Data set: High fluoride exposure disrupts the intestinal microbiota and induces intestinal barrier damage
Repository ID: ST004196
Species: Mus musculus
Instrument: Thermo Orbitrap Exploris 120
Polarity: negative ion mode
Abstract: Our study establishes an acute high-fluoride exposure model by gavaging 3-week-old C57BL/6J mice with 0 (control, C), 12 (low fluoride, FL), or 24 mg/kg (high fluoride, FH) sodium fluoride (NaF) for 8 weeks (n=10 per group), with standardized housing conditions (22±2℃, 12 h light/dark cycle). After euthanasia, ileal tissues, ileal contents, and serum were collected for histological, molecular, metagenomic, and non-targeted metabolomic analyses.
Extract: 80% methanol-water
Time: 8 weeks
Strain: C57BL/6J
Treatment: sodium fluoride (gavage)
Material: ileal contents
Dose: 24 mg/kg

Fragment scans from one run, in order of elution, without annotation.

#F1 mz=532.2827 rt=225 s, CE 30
Ion m/z;height
59.0324;12
532.2775;999

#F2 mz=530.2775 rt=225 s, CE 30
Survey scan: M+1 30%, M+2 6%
Ion m/z;height
59.0324;999
243.2237;115
308.3445;117
405.0723;101

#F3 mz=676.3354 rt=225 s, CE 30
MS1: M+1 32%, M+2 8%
Ion m/z;height
552.2679;5
676.3330;999

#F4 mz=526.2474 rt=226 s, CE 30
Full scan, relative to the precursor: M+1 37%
Ion m/z;height
124.0071;8
152.9954;10
526.2459;999

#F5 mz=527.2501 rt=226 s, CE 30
Ion m/z;height
80.9651;9
113.0242;11
124.0071;8
152.9955;7
223.0605;15
351.0514;21
447.1214;6
481.2411;5
481.3162;11
527.2490;999

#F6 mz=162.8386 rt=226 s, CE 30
Ion m/z;height
119.0499;999
162.8387;279

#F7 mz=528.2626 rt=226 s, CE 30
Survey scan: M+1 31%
Ion m/z;height
527.2492;12
528.0518;7
528.0932;5
528.2614;999
528.4282;6
528.4708;7

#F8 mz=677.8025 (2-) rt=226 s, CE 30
Ion m/z;height
552.2669;185
552.7678;309
633.7939;316
973.4990;311
974.4999;340
1105.5408;243
1106.5424;406
1107.5503;163
1249.5884;229
1250.5848;451
1251.5845;189
1309.6046;408
1310.6058;999
1311.6099;424

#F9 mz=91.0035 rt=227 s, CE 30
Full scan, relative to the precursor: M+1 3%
Ion m/z;height
44.9981;999

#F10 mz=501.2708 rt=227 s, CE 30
Ion m/z;height
253.0507;11
501.2705;999

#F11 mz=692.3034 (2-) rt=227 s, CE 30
Ion m/z;height
515.2867;126
516.2844;152
544.2698;159
544.7692;83
616.2920;83
625.2955;372
625.7996;158
957.5013;128
1089.5476;173
1090.5490;73
1233.5886;240
1234.5979;141
1293.6108;999
1294.6123;655

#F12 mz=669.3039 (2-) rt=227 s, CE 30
Ion m/z;height
544.2678;153
544.7718;74
625.2955;157
625.7971;107
957.5017;169
958.5070;71
1071.5277;66
1089.5454;226
1090.5426;109
1233.5885;230
1234.5876;144
1293.6090;999
1294.6117;604
1295.6136;103

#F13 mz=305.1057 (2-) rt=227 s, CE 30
Ion m/z;height
80.9650;573
205.1231;33
223.1333;999
305.1092;393

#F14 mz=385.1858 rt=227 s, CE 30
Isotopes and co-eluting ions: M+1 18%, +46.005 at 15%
Ion m/z;height
59.0137;130
71.0137;132
72.9930;140
75.0086;320
85.0293;159
87.0086;122
89.0242;102
101.0243;45
103.0034;108
113.0242;354
131.0346;75
175.0242;46
193.0350;167
385.1836;999

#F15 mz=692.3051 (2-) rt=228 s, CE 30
Ion m/z;height
514.2853;265
515.2869;778
516.2859;796
544.2693;424
544.7733;275
625.2944;750
625.7953;468
957.5046;381
958.5104;183
1089.5452;387
1233.5826;507
1234.5902;312
1293.6075;999
1294.6132;675

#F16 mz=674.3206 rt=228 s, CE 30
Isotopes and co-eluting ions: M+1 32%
Ion m/z;height
74.9260;44
674.3194;999

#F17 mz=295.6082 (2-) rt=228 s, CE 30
Ion m/z;height
74.0246;68
79.9572;348
80.9650;103
96.9597;50
216.0659;14
252.1326;13
295.6083;999
384.1453;46
494.2598;126
495.2581;38
509.2414;38
510.2503;112
511.2561;53
512.2558;19

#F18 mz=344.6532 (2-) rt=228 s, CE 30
Ion m/z;height
75.0086;152
80.9650;14
85.0293;100
113.0242;96
157.0131;14
193.0342;13
335.6487;18
344.6535;999
496.2716;17
514.2827;402
515.2869;104
542.2734;22
614.2993;154
615.3004;51

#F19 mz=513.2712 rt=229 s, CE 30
Ion m/z;height
56.9194;6
57.0274;6
57.0313;40
113.0243;5
337.0400;8
513.2717;999

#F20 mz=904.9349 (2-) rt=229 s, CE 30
Ion m/z;height
500.2673;999
501.2709;191
514.2853;32
1309.6035;479
1310.6078;266

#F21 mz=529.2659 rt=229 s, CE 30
Ion m/z;height
58.9167;10
58.9208;75
124.0072;14
166.0177;11
529.2651;999

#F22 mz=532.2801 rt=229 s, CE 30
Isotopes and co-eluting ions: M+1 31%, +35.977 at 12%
Ion m/z;height
59.0324;11
124.0070;7
166.0178;6
532.2791;999

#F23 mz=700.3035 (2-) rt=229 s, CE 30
Ion m/z;height
552.2668;824
552.7701;439
624.2882;190
633.2923;999
633.7941;760
654.2991;155
973.4932;373
974.5015;149
1105.5400;737
1106.5498;328
1249.5823;387
1250.5933;226
1309.6042;396
1310.6010;333

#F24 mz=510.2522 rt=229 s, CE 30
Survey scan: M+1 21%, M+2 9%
Ion m/z;height
56.6957;41
510.2515;999

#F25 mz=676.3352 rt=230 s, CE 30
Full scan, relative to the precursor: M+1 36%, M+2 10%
Ion m/z;height
676.0309;7
676.0918;6
676.3341;999
676.5696;5
676.6390;7

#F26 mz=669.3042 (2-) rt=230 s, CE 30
Ion m/z;height
544.2697;707
544.7712;458
625.2955;739
625.7968;516
626.3003;189
957.5049;575
958.5072;284
1089.5468;999
1090.5479;586
1091.5521;221
1233.5879;452
1234.5907;319
1293.6105;450
1294.6156;332

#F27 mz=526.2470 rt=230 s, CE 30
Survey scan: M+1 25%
Ion m/z;height
113.0241;8
152.9954;10
193.0348;17
508.2385;8
526.2460;999

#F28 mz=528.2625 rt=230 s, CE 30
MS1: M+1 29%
Ion m/z;height
124.0071;34
528.2614;999

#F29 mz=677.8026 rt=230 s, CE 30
Ion m/z;height
85.0293;495
101.0243;999
113.0243;485
552.2684;828
552.7661;595
633.2943;596

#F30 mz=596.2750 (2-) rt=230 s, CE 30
Ion m/z;height
127.5097;46
471.2401;59
471.7412;35
552.2673;96
552.7672;48
811.4456;74
925.4798;38
943.4888;103
944.4908;47
1087.5305;143
1088.5332;82
1147.5510;999
1148.5541;556
1149.5569;45

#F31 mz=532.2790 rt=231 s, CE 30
Ion m/z;height
59.0324;11
532.2786;999

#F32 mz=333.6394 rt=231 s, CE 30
Ion m/z;height
253.0497;999
254.0533;188

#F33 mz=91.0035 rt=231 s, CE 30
Ion m/z;height
44.9981;999

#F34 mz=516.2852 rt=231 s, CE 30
Ion m/z;height
80.9650;23
96.9602;13
161.0257;10
276.9150;13
393.0594;14
493.5827;11
516.2853;999

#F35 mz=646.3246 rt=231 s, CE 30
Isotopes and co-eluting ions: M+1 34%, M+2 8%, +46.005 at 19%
Ion m/z;height
152.9953;7
646.3243;999

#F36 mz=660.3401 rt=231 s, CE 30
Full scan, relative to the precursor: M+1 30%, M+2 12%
Ion m/z;height
482.2944;8
568.1880;11
614.2238;7
660.3398;999

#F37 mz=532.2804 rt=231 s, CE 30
Ion m/z;height
285.0396;7
532.2803;999

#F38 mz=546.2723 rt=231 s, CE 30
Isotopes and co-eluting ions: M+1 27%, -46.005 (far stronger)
Ion m/z;height
80.9650;8
85.0293;6
96.9599;11
122.9755;17
154.0614;19
456.7401;6
528.2617;8
546.2722;999

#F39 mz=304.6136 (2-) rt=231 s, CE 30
Ion m/z;height
79.9572;9
80.9651;85
96.9599;70
223.1334;120
268.1546;8
304.6135;999
511.2551;6
512.2671;62
513.2727;18

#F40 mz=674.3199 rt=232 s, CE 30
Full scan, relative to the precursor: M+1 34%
Ion m/z;height
74.9200;6
74.9259;44
674.3184;999

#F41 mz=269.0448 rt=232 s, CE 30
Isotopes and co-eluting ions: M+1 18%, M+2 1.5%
Ion m/z;height
268.9680;6
269.0444;999
269.1037;5
269.1212;6

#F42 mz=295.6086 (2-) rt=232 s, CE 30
Ion m/z;height
79.9573;14
96.9599;130
98.9557;16
295.6082;999
492.2415;25
493.2445;90
494.2509;61
495.2536;14

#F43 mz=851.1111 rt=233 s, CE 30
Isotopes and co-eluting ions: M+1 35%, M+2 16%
Ion m/z;height
253.0499;931
254.0537;31
333.0065;999
334.0099;33

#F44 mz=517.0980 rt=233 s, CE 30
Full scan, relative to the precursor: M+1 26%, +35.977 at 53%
Ion m/z;height
269.0448;999

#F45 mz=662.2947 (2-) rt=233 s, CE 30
Ion m/z;height
179.0560;58
221.0655;87
552.2668;673
552.7677;374
609.2837;59
618.2924;87
973.4962;289
974.5062;151
1219.5712;924
1220.5740;543
1221.5710;75
1279.5930;999
1280.5979;635
1281.5847;96

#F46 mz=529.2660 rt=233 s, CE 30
Ion m/z;height
58.9166;30
58.9208;215
124.0072;21
529.2653;999

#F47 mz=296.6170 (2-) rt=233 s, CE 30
Ion m/z;height
79.9571;13
80.9649;10
96.9599;69
98.9560;15
296.6136;999
493.2458;12
494.2523;14
495.2566;44
496.2670;31
497.2723;7

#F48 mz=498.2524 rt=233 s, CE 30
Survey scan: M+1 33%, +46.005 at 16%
Ion m/z;height
55.3623;42
498.2513;999

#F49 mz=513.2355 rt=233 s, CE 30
Ion m/z;height
56.9197;621
57.0272;132
57.0311;999
113.0243;253
175.0243;121
337.2011;437

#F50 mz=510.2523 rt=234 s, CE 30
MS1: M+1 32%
Ion m/z;height
56.6957;42
510.2508;999

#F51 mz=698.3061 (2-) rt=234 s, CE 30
Ion m/z;height
150.1850;42
179.0556;52
221.0663;85
263.0771;36
633.2932;33
1009.4989;34
1291.5924;75
1292.5963;40
1333.6060;41
1351.6150;999
1352.6150;653
1353.6038;82

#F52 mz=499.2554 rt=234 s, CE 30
Ion m/z;height
55.3624;11
55.4738;42
499.2545;999

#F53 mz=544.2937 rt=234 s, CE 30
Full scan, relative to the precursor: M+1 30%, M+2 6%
Ion m/z;height
526.2506;7
544.2933;999

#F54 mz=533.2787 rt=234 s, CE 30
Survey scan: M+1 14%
Ion m/z;height
532.2801;442
533.0679;6
533.1094;5
533.2800;999
533.4935;7

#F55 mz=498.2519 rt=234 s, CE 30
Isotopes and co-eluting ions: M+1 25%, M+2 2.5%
Ion m/z;height
80.9653;141
122.8835;98
122.9748;122
124.0071;262
125.0701;234
263.0640;109
311.7956;118
353.1539;999
371.1653;166

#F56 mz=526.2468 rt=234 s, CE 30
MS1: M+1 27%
Ion m/z;height
78.9588;11
122.9754;5
124.0071;48
152.9957;35
171.0060;15
452.2404;19
526.2493;999

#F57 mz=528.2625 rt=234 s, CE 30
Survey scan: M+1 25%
Ion m/z;height
124.0071;10
528.2614;999

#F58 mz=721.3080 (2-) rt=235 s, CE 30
Ion m/z;height
150.1844;43
221.0675;77
333.0079;34
552.2728;50
633.2952;58
1291.5702;54
1292.5879;46
1333.5781;35
1351.6156;999
1352.6160;663
1353.6301;80

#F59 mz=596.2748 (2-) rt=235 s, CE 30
Ion m/z;height
161.0452;134
471.2406;768
471.7399;224
516.2875;168
552.2671;832
552.7684;454
811.4469;495
812.4501;165
943.4874;999
944.4913;435
1087.5304;536
1088.5344;257
1147.5509;616
1148.5558;349

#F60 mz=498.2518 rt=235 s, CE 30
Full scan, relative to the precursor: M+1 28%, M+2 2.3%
Ion m/z;height
80.9652;691
96.9600;377
124.0072;270
125.0699;426
284.8043;246
353.1540;999

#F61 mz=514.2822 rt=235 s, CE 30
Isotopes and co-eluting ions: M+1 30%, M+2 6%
Ion m/z;height
514.0798;7
514.2816;999
514.4422;7
514.4826;7

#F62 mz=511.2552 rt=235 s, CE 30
Ion m/z;height
56.9196;12
511.2537;999

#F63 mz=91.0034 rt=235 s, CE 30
Ion m/z;height
44.9981;999

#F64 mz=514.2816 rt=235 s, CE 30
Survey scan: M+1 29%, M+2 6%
Ion m/z;height
514.0801;7
514.2817;999
514.4425;6
514.4832;7

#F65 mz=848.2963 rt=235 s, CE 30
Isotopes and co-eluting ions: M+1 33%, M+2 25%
Ion m/z;height
253.0498;746
333.0062;999
334.0095;35
514.2827;678
515.2853;47

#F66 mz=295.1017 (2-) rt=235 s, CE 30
Ion m/z;height
79.9573;76
80.9651;32
96.9599;999
295.1013;60
492.2415;781
493.2445;241
494.2546;296

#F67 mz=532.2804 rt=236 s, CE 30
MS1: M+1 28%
Ion m/z;height
59.0324;9
122.9756;13
124.9709;9
532.2786;999

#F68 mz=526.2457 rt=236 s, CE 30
Ion m/z;height
122.9755;12
124.0071;66
152.9952;7
171.0062;5
508.2324;8
526.2462;999

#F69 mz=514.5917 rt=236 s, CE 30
Ion m/z;height
57.1436;999

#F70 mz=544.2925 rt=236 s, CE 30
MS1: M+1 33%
Ion m/z;height
60.4783;41
544.2933;999

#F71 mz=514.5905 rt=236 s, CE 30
Ion m/z;height
514.0799;7
514.2824;999
514.4422;7
514.4825;7

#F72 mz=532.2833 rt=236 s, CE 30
Ion m/z;height
59.0324;9
122.9755;13
124.9709;10
532.2784;999

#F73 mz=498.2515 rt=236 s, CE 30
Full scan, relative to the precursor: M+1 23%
Ion m/z;height
80.9652;14
145.8805;8
405.0138;8
498.2518;999

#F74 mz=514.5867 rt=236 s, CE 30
Ion m/z;height
514.0789;7
514.2822;999
514.4427;7
514.4824;8

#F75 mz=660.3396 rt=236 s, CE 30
Ion m/z;height
152.9959;8
171.0061;9
569.1998;6
570.2043;11
660.3404;999

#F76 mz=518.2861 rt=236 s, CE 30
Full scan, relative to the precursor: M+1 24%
Ion m/z;height
517.2864;404
518.0826;6
518.2865;999
518.4921;6

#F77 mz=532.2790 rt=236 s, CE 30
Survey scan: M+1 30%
Ion m/z;height
59.0324;9
122.9756;15
124.9707;10
532.2788;999

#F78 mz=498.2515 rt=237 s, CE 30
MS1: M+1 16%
Ion m/z;height
73.0690;11
80.9651;25
122.9766;8
498.2510;999

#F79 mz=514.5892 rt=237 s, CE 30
Ion m/z;height
514.0805;7
514.2823;999
514.4430;6
514.4833;8

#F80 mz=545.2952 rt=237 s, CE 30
Ion m/z;height
79.9574;13
80.9654;10
96.9603;12
512.2684;8
528.2614;32
545.2889;999

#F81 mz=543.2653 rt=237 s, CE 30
Ion m/z;height
57.9320;8
80.9650;48
83.0419;8
96.9601;23
311.2007;8
330.0820;9
357.0667;8
543.2650;999

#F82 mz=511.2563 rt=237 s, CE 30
Ion m/z;height
56.9196;32
511.2543;999

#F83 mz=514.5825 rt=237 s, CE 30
Ion m/z;height
514.0800;7
514.2821;999
514.4426;7
514.4833;8

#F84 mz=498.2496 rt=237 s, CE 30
Ion m/z;height
55.3622;45
498.2501;999

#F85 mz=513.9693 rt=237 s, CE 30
Ion m/z;height
57.1436;999

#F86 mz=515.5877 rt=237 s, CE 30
Ion m/z;height
514.2836;24
515.0834;6
515.2859;999
515.4875;7

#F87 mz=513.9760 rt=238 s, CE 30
Ion m/z;height
57.1436;999

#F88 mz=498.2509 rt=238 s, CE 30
Ion m/z;height
55.3622;44
498.2497;999

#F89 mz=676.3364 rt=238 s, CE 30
Ion m/z;height
75.1499;43
75.2614;120
514.2839;11
676.3354;999

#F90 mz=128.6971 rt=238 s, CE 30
Ion m/z;height
49.0081;348
59.8877;433
85.0296;999

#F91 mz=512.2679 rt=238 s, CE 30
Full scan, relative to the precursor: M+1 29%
Ion m/z;height
56.9196;41
512.2663;999
